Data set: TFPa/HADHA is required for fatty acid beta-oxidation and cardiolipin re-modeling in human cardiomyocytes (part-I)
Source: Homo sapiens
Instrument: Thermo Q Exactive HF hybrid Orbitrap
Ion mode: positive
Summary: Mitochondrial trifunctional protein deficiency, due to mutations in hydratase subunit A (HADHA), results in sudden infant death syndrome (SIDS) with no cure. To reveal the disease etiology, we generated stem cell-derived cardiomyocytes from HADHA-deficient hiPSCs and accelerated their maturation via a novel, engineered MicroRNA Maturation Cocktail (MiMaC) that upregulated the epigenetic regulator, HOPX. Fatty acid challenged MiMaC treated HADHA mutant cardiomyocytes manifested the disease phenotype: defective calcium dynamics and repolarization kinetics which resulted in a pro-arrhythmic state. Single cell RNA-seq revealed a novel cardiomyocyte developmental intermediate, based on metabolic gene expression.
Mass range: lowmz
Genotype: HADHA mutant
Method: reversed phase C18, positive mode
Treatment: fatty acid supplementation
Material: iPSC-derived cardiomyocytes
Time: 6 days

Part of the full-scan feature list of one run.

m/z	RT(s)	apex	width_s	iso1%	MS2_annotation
149.023	8	2.9e6	9	-	C8H5O3+
163.133	8	2.6e6	4	-
149.023	19	3.0e6	6	-	C8H5O3+
149.023	22	2.8e6	3	-	C8H5O3+
203.052	23	6.6e6	1	-
163.133	23	2.6e6	15	-
162.112	24	1.9e7	2	8	C7H16NO3+
204.123	24	8.9e6	2	10	C9H18NO4+
218.139	24	2.7e6	3	11
192.159	24	3.2e7	2	10	Triisopropanolamine, C9H21NO3 [M+H]+
239.175	24	5.8e6	2	15
246.170	24	3.5e6	2	9
132.102	24	3.3e6	2	8
149.023	24	2.6e6	2	-	C8H5O3+
137.046	24	2.5e6	3	7
170.081	25	3.3e7	2	8	C8H11NO3 [M+H]+
158.027	25	4.7e6	2	-
152.071	25	2.6e6	2	8	C8H10NO2+
123.055	25	8.2e6	3	7
149.023	28	2.7e6	4	-	C8H5O3+
163.133	29	3.3e6	6	-
207.159	29	1.4e7	2	10	C10H23O4+
224.185	29	3.0e6	2	9	C10H26NO4+
187.126	33	1.9e7	2	9
149.023	33	3.4e6	8	-	C8H5O3+
394.275	37	8.4e6	2	-
393.286	38	1.9e9	2	25
376.259	38	4.9e8	2	22	C21H34N3O3+
421.317	38	1.9e8	3	23
463.364	38	1.6e8	3	27
768.537	38	9.6e7	2	50
477.379	38	5.8e7	3	31
751.511	38	3.0e7	2	46
449.348	38	8.7e6	3	23
291.194	38	4.9e6	3	9
491.394	38	4.2e6	3	38
436.316	38	3.2e6	2	-
796.568	38	3.1e6	2	47
361.235	38	3.0e6	2	-
398.240	38	2.8e6	2	-
460.269	40	3.2e6	2	31	C26H38NO6+
344.279	40	3.2e6	1	24
228.268	42	2.5e6	2	15
341.280	42	3.5e7	2	20	CUDA (internal standard), C19H36N2O3 [M+H]+
214.252	43	3.2e6	2	15
278.248	44	1.7e7	2	19	C18H32NO+
341.316	44	7.8e6	1	22
370.295	44	7.2e6	2	24
318.240	44	5.4e6	2	19
414.321	44	2.5e6	2	21
392.254	45	6.4e6	1	24	C21H34N3O4+
409.281	45	3.2e6	1	-	C21H37N4O4+
149.023	46	2.9e6	3	-	C8H5O3+
149.023	50	2.7e6	3	-	C8H5O3+
158.027	52	5.2e6	17	-
163.133	54	2.7e6	8	-
286.274	58	1.5e7	4	19
308.256	58	7.2e6	3	18
372.310	58	6.4e6	3	22
268.263	58	4.4e6	3	19
343.332	58	3.8e6	3	23
149.023	58	2.9e6	4	-	C8H5O3+
320.256	58	2.7e6	3	19
280.263	58	6.0e6	3	19	C18H34NO+
416.337	58	2.7e6	3	24	CAR 16:0;O, C23H45NO5 [M+H]+
267.185	59	1.5e7	3	15	C18H23N2+
149.023	60	2.9e6	6	-	C8H5O3+
296.258	62	3.3e6	4	19	C18H34NO2+
398.326	65	7.5e6	3	24	CAR 16:1, C23H43NO4 [M+H]+
442.352	67	3.8e6	3	29	CAR 18:1;O, C25H47NO5 [M+H]+
269.201	67	1.6e7	2	19	6PPD, C18H24N2 [M+H]+
268.194	67	2.6e6	3	-
149.023	69	3.5e6	9	-	C8H5O3+
300.289	71	3.2e6	3	21
448.342	71	3.6e6	2	30	CAR 20:4, C27H45NO4 [M+H]+
163.133	71	2.7e6	12	-
424.342	73	8.9e6	3	27	C25H46NO4+
466.293	74	1.0e7	3	24	LPE 17:1, C22H44NO7P [M+H]+
163.133	74	2.6e6	8	-
149.023	75	3.3e6	6	-	C8H5O3+
158.027	78	5.5e6	25	-
496.339	81	1.1e7	3	26	LPC 16:0, C24H50NO7P [M+H]+
149.023	84	3.4e6	6	-	C8H5O3+
163.133	84	2.6e6	4	-
149.023	87	3.8e6	3	-	C8H5O3+
400.342	87	2.8e7	2	26	CAR 16:0, C23H45NO4 [M+H]+
158.027	88	5.7e6	8	-
163.133	88	2.7e6	9	-
375.321	89	3.7e6	3	22
510.355	92	3.4e6	3	33
149.023	93	3.7e6	6	-	C8H5O3+
149.023	95	4.6e6	6	-	C8H5O3+
375.322	96	2.8e6	2	23	C20H43N2O4+
426.358	97	3.9e7	3	28	C25H48NO4+
163.133	98	2.7e6	9	-
510.355	101	6.2e7	3	27
532.337	101	5.1e6	3	26
174.128	102	5.5e6	3	12	2,2,4-Trimethyl-1,2-dihydroquinoline, C12H15N [M+H]+
149.023	105	4.0e6	6	-	C8H5O3+
158.027	105	5.6e6	11	-
